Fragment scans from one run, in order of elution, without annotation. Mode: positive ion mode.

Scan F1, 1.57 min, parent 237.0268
m/z (Th)	Relative
98.979	0.272
106.075	0.096
117.991	0.088
124.121	0.158
129.988	0.110
132.931	0.088
133.959	0.118
134.998	0.075
147.118	0.123
155.970	0.096
158.997	0.368
164.953	0.079
165.034	0.096
176.971	0.110
177.008	1.000
178.998	0.088
192.981	0.105
194.906	0.083
195.004	0.096
195.919	0.088
210.017	0.154
214.104	0.149

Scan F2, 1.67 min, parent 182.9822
m/z (Th)	Relative
96.991	0.117
97.967	0.071
114.963	0.107
121.993	0.110
135.022	0.117
140.965	0.052
141.958	1.000
142.954	0.052
143.024	0.104
145.958	0.097
147.067	0.091
158.976	0.142
159.969	0.417
161.003	0.078
161.209	0.078
162.032	0.058
162.997	0.078
163.982	0.078
164.955	0.045
165.985	0.065
171.989	0.071
174.967	0.055

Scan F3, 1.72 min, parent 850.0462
m/z (Th)	Relative
218.980	0.057
248.911	0.053
316.937	0.053
321.800	0.053
451.953	0.063
519.276	0.057
543.958	0.063
545.349	0.053
565.987	0.070
583.950	0.050
599.363	0.074
624.745	0.050
635.965	0.053
646.691	0.050
675.986	0.135
712.634	0.055
754.973	0.067
807.995	1.000
808.989	0.192
809.043	0.072
809.996	0.076
850.051	0.438

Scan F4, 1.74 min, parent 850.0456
m/z (Th)	Relative
183.959	0.035
234.963	0.038
325.992	0.046
388.983	0.038
431.943	0.073
432.950	0.040
523.949	0.056
547.688	0.038
565.955	0.042
581.704	0.056
589.824	0.049
675.941	0.055
675.976	0.075
703.749	0.047
706.881	0.042
711.900	0.044
744.241	0.071
807.728	0.046
808.000	1.000
809.000	0.160
809.978	0.038
850.051	0.191

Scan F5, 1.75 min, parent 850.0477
m/z (Th)	Relative
238.945	0.046
285.022	0.044
287.958	0.042
333.413	0.044
356.849	0.052
378.436	0.067
462.841	0.054
507.878	0.050
543.956	0.083
563.969	0.050
622.875	0.048
658.351	0.044
659.911	0.050
666.391	0.046
675.971	0.119
678.964	0.042
749.423	0.046
790.974	0.054
807.995	1.000
809.003	0.247
846.992	0.044
850.040	0.310

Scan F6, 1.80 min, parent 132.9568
m/z (Th)	Relative
86.096	0.336
90.948	0.077
104.007	0.093
116.929	0.081
131.002	0.162
132.958	1.000

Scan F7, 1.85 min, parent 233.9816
m/z (Th)	Relative
119.047	0.194
130.960	0.144
132.959	0.180
142.999	0.095
148.970	0.153
150.969	0.406
156.951	0.144
159.001	0.158
162.966	0.104
172.971	0.248
174.946	0.171
174.969	1.000
175.020	0.108
175.980	0.144
186.953	0.113
189.009	0.149
191.970	0.496
192.970	0.653
210.985	0.261
212.965	0.113
215.928	0.095
233.978	0.153

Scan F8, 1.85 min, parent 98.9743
m/z (Th)	Relative
97.986	0.032
98.974	1.000

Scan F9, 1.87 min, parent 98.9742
m/z (Th)	Relative
87.522	0.024
98.975	1.000

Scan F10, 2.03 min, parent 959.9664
m/z (Th)	Relative
115.006	0.063
232.916	0.038
355.914	0.046
416.242	0.048
534.885	0.068
572.671	0.048
598.767	0.033
656.711	0.030
677.969	0.030
756.763	0.051
772.481	0.038
796.877	0.104
802.329	0.071
811.386	0.086
812.907	0.040
824.817	0.056
825.959	0.084
880.617	0.033
885.715	0.030
922.015	0.071
957.987	0.068
959.957	1.000

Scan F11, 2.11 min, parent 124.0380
m/z (Th)	Relative
78.033	0.117
85.027	0.108
98.974	0.054
124.037	1.000

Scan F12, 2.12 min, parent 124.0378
m/z (Th)	Relative
80.048	0.071
84.956	0.065
101.006	0.081
119.010	0.084
124.038	1.000

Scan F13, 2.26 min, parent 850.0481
m/z (Th)	Relative
227.926	0.165
292.917	0.097
297.925	0.097
317.938	0.101
412.922	0.141
432.751	0.105
471.947	0.093
492.828	0.097
543.968	0.133
563.831	0.113
583.973	0.105
640.352	0.093
657.476	0.121
658.524	0.097
659.737	0.109
661.945	0.097
675.984	0.375
693.984	0.141
807.992	1.000
808.994	0.254
809.039	0.097
850.041	0.943

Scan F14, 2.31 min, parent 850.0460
m/z (Th)	Relative
107.032	0.069
118.080	0.064
205.089	0.057
245.940	0.071
276.972	0.044
476.059	0.062
543.960	0.050
563.823	0.060
563.961	0.046
591.952	0.046
604.896	0.053
675.142	0.039
675.978	0.106
676.986	0.048
724.354	0.055
734.707	0.053
767.377	0.050
800.945	0.039
808.006	1.000
809.001	0.147
810.003	0.055
850.049	0.429

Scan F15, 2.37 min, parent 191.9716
m/z (Th)	Relative
98.980	0.203
106.984	0.107
116.986	0.092
120.976	0.103
129.969	0.084
130.999	0.069
132.957	0.598
142.954	0.080
144.979	0.157
145.008	0.092
149.010	0.172
149.945	0.115
150.964	0.169
153.955	0.046
162.946	0.084
162.992	0.100
168.920	0.054
172.980	0.142
173.959	0.391
174.141	0.092
174.967	1.000
191.971	0.126

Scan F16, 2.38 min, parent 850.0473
m/z (Th)	Relative
112.048	0.079
175.032	0.057
219.101	0.057
228.907	0.050
245.924	0.050
352.033	0.057
378.270	0.090
400.985	0.055
523.953	0.055
543.960	0.052
553.990	0.062
675.935	0.062
676.000	0.067
698.882	0.062
728.058	0.052
745.728	0.052
765.057	0.057
794.822	0.088
808.000	1.000
808.987	0.171
810.003	0.052
850.049	0.543

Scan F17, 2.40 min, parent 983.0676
m/z (Th)	Relative
250.909	0.039
319.925	0.046
339.950	0.040
425.502	0.043
442.852	0.053
462.981	0.053
473.126	0.041
493.973	0.050
501.934	0.034
605.711	0.047
662.275	0.037
677.988	0.054
746.723	0.047
774.830	0.034
802.777	0.034
897.858	0.041
902.016	0.043
921.905	0.047
922.013	1.000
923.011	0.123
923.035	0.135
924.011	0.072

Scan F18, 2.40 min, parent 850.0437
m/z (Th)	Relative
135.000	0.103
226.996	0.116
227.922	0.112
247.001	0.174
350.794	0.169
431.956	0.107
471.957	0.095
563.959	0.141
564.976	0.194
583.992	0.169
622.893	0.107
657.974	0.087
675.988	0.231
691.438	0.103
693.987	0.227
712.909	0.107
743.610	0.120
808.003	1.000
808.244	0.099
809.021	0.393
832.203	0.182
850.048	0.455

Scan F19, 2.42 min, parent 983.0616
m/z (Th)	Relative
149.992	0.040
186.028	0.069
317.946	0.042
374.865	0.048
411.943	0.048
453.948	0.092
482.701	0.057
555.757	0.048
635.962	0.053
677.965	0.061
695.979	0.040
698.969	0.048
789.999	0.103
792.000	0.050
826.038	0.044
835.738	0.040
921.627	0.053
921.933	0.231
922.013	1.000
923.007	0.227
924.004	0.202
924.745	0.059

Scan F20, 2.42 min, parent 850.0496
m/z (Th)	Relative
187.051	0.075
212.916	0.070
317.932	0.061
319.939	0.087
339.932	0.101
344.031	0.061
391.948	0.061
469.963	0.081
474.726	0.067
515.903	0.067
552.898	0.096
563.956	0.136
674.324	0.084
675.949	0.078
708.350	0.110
733.784	0.061
807.868	0.064
807.946	0.125
808.003	1.000
808.998	0.214
809.990	0.107
850.039	0.356

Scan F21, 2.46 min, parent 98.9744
m/z (Th)	Relative
97.994	0.021
98.934	0.019
98.946	0.020
98.974	1.000

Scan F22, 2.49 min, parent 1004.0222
m/z (Th)	Relative
83.020	0.106
84.078	0.049
155.069	0.032
422.766	0.034
507.906	0.032
640.701	0.038
677.975	0.025
731.924	0.025
738.682	0.061
743.817	0.044
788.254	0.036
790.687	0.034
814.737	0.034
881.111	0.049
943.855	0.042
943.989	1.000
944.198	0.030
944.904	0.038
944.996	0.172
947.988	0.030
950.788	0.036
1001.936	0.032

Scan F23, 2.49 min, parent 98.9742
m/z (Th)	Relative
98.974	1.000
99.032	0.030

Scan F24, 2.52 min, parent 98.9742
m/z (Th)	Relative
98.974	1.000

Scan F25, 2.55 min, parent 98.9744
m/z (Th)	Relative
98.975	1.000

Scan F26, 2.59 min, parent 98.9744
m/z (Th)	Relative
97.969	0.010
98.974	1.000

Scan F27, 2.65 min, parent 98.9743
m/z (Th)	Relative
98.974	1.000
99.042	0.023

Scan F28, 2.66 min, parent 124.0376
m/z (Th)	Relative
80.045	0.050
106.030	0.031
106.940	0.093
124.039	1.000

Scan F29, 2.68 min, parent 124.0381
m/z (Th)	Relative
80.046	0.088
83.059	0.062
96.039	0.082
106.005	0.097
110.997	0.076
113.998	0.103
122.095	0.041
124.037	1.000

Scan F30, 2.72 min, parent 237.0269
m/z (Th)	Relative
98.975	0.715
116.983	0.089
123.077	0.110
148.968	0.171
154.940	0.199
158.993	0.427
175.967	0.106
177.005	1.000
190.980	0.110
191.974	0.122
194.927	0.126
195.018	0.821
196.020	0.110
196.914	0.098
207.019	0.142
209.040	0.142
213.000	0.098
213.023	0.098
214.932	0.118
215.010	0.110
235.007	0.098
237.028	0.207

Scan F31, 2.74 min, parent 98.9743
m/z (Th)	Relative
88.951	0.032
98.974	1.000

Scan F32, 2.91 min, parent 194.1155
m/z (Th)	Relative
98.974	0.190
109.987	0.095
110.976	0.087
116.985	0.095
132.961	0.207
132.986	0.099
135.039	0.107
148.972	0.116
152.919	0.153
153.980	0.781
165.009	0.095
168.982	0.103
171.031	0.103
171.063	0.124
171.939	0.103
171.989	0.347
172.988	0.095
174.967	0.236
177.008	0.157
177.088	0.107
177.112	0.136
194.115	1.000

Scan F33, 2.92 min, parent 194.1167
m/z (Th)	Relative
116.005	0.052
116.991	0.079
127.997	0.047
135.029	0.060
135.042	0.058
136.050	0.089
142.954	0.050
150.959	0.150
152.947	0.047
153.980	0.079
154.979	0.055
158.996	0.055
159.904	0.060
160.175	0.073
162.919	0.052
164.924	0.058
164.996	0.068
171.986	0.121
194.114	1.000

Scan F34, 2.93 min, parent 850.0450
m/z (Th)	Relative
263.868	0.052
267.987	0.049
287.930	0.047
319.922	0.045
337.945	0.045
339.958	0.045
395.369	0.056
502.078	0.045
522.919	0.049
563.965	0.073
604.349	0.071
634.188	0.054
638.892	0.045
655.968	0.052
680.347	0.064
716.448	0.088
718.671	0.060
730.710	0.056
807.938	0.095
807.999	1.000
808.994	0.250
850.044	0.108

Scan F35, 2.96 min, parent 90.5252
m/z (Th)	Relative
87.005	1.000
88.022	0.115

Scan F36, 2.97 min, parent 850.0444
m/z (Th)	Relative
228.911	0.045
238.946	0.062
247.006	0.042
247.949	0.056
266.931	0.038
370.958	0.047
402.781	0.087
451.951	0.040
543.954	0.107
563.952	0.100
635.960	0.098
647.976	0.051
651.811	0.058
661.742	0.078
675.987	0.179
676.088	0.040
756.784	0.042
764.959	0.067
791.657	0.040
807.995	1.000
808.993	0.232
850.048	0.301

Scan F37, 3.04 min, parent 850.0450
m/z (Th)	Relative
189.018	0.047
228.905	0.054
257.223	0.115
294.053	0.054
299.925	0.052
310.820	0.061
370.902	0.047
439.819	0.080
449.895	0.054
505.179	0.082
543.953	0.047
566.529	0.063
602.221	0.047
655.972	0.089
670.230	0.052
675.937	0.059
675.985	0.110
691.218	0.052
733.914	0.073
807.733	0.063
808.000	1.000
808.997	0.262

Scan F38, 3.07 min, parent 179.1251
m/z (Th)	Relative
98.974	0.530
99.977	0.140
106.982	0.080
111.964	0.120
119.046	1.000
121.046	0.085
137.058	0.135
138.137	0.115
138.954	0.090
139.917	0.105
157.971	0.105
169.842	0.130
169.940	0.220
170.939	0.055
179.125	0.585

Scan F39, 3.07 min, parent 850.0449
m/z (Th)	Relative
162.961	0.048
227.923	0.065
232.924	0.048
235.972	0.046
236.964	0.094
302.121	0.050
347.905	0.057
395.228	0.055
429.938	0.055
438.266	0.055
557.485	0.070
568.818	0.090
573.890	0.046
601.904	0.055
677.995	0.048
678.944	0.053
693.972	0.068
736.824	0.046
796.522	0.065
808.001	1.000
809.005	0.184
850.053	0.232

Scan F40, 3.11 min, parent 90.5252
m/z (Th)	Relative
77.996	0.211
78.997	0.167
79.018	0.135
82.997	0.096
87.001	1.000

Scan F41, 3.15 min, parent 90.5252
m/z (Th)	Relative
77.998	0.291
81.028	0.101
82.994	0.089
87.003	1.000
88.000	0.095

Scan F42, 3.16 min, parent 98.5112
m/z (Th)	Relative
77.997	0.393
84.946	0.179
87.003	1.000
96.007	0.239

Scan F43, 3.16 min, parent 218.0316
m/z (Th)	Relative
98.972	1.000
116.985	0.236
119.984	0.212
134.954	0.242
134.995	0.133
139.994	0.182
156.978	0.158
158.012	0.133
158.999	0.636
173.980	0.158
174.796	0.109
176.923	0.139
176.976	0.145
177.005	0.624
186.010	0.164
189.983	0.121
192.975	0.109
195.016	0.297
198.959	0.145
201.084	0.139
218.035	0.152

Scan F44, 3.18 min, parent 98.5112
m/z (Th)	Relative
87.002	1.000
95.999	0.265

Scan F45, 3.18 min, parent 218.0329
m/z (Th)	Relative
98.974	1.000
132.958	0.398
133.028	0.123
135.925	0.134
135.957	0.123
139.963	0.111
150.984	0.170
158.010	0.140
158.057	0.170
158.997	0.368
173.986	0.146
176.942	0.164
177.005	0.520
183.017	0.164
191.045	0.152
195.016	0.310
195.052	0.105
199.077	0.094
216.202	0.076

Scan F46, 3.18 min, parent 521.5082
m/z (Th)	Relative
161.046	0.092
180.975	0.127
229.924	0.105
232.960	0.114
278.977	0.105
314.921	0.118
320.743	0.145
345.948	0.096
362.949	0.127
368.964	0.114
383.821	0.145
395.981	0.127
404.404	0.149
437.063	0.140
442.495	0.224
498.494	1.000
498.996	0.430
507.498	0.342
507.771	0.154
508.002	0.215
509.999	0.145
519.502	0.114

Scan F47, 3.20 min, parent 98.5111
m/z (Th)	Relative
77.998	0.531
82.996	0.305
87.004	1.000
88.964	0.188
90.003	0.242
96.000	0.266

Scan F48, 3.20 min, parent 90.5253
m/z (Th)	Relative
77.998	0.483
79.021	0.103
87.003	1.000
87.068	0.119

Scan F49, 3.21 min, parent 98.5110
m/z (Th)	Relative
77.996	0.333
87.003	1.000
96.009	0.242

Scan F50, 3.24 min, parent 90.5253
m/z (Th)	Relative
77.997	0.365
82.013	0.051
82.995	0.076
87.003	1.000

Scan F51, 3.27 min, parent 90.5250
m/z (Th)	Relative
77.884	0.061
77.999	0.327
79.017	0.067
82.994	0.055
87.003	1.000
88.021	0.155

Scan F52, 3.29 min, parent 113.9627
m/z (Th)	Relative
90.945	0.064
100.943	0.201
113.962	1.000

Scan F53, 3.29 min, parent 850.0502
m/z (Th)	Relative
175.992	0.084
245.077	0.080
248.911	0.090
291.939	0.087
314.010	0.080
359.946	0.164
372.940	0.100
431.945	0.084
524.966	0.094
563.969	0.221
618.281	0.087
620.472	0.117
621.896	0.094
631.750	0.107
675.977	0.094
676.984	0.077
776.671	0.114
807.654	0.080
807.796	0.084
808.006	1.000
809.003	0.120
850.041	0.632

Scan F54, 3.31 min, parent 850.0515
m/z (Th)	Relative
136.060	0.047
241.946	0.044
243.078	0.044
352.814	0.051
511.292	0.047
543.974	0.076
587.420	0.049
661.874	0.055
676.648	0.057
693.994	0.055
695.986	0.081
707.360	0.091
715.157	0.081
722.385	0.059
782.976	0.057
789.995	0.051
790.382	0.078
807.794	0.057
808.000	1.000
808.997	0.127
810.005	0.093
850.046	0.475

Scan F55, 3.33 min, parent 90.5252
m/z (Th)	Relative
77.999	0.121
82.996	0.066
87.003	1.000
87.118	0.013
88.001	0.014
88.023	0.074
89.013	0.039

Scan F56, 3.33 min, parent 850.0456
m/z (Th)	Relative
328.976	0.044
346.926	0.044
383.989	0.070
392.940	0.055
431.948	0.048
483.241	0.046
501.858	0.048
508.976	0.046
543.129	0.053
563.977	0.077
571.228	0.048
588.829	0.046
612.388	0.053
635.971	0.086
675.981	0.121
677.000	0.066
734.856	0.053
807.913	0.057
808.002	1.000
809.007	0.333
810.010	0.088
850.044	0.294

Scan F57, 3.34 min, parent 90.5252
m/z (Th)	Relative
77.905	0.024
77.998	0.204
82.997	0.190
87.003	1.000
87.050	0.051

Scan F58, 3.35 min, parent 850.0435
m/z (Th)	Relative
135.006	0.084
136.058	0.068
149.947	0.089
173.090	0.063
243.941	0.097
246.879	0.071
327.119	0.063
338.966	0.071
437.211	0.063
484.692	0.066
531.514	0.113
561.971	0.071
563.963	0.071
652.507	0.105
675.971	0.103
711.794	0.068
740.742	0.071
752.427	0.068
782.395	0.089
807.999	1.000
809.008	0.290
850.047	0.311

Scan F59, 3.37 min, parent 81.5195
m/z (Th)	Relative
76.514	0.241
79.017	1.000
79.049	0.049

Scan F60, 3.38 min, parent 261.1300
m/z (Th)	Relative
98.972	0.144
116.974	0.072
117.987	0.075
131.081	0.056
134.963	0.062
139.073	0.053
158.013	0.066
158.999	0.275
164.982	0.088
169.096	0.078
177.008	0.169
179.002	0.081
190.989	0.053
195.017	0.137
207.991	0.075
214.038	0.072
219.010	0.041
237.030	0.109
238.973	0.050
252.260	0.131
261.128	1.000

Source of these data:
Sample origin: Mus musculus
MS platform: Bruker impact HD (Q-TOF)
Study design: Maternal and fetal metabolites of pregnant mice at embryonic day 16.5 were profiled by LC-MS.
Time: embryonic day 16.5
Dataset: Maternal and fetal metabolites GF/SPF E16.5 (mouse)
Keywords: Fetomaternal, Germ-Free, Pregnancy, Microbiome
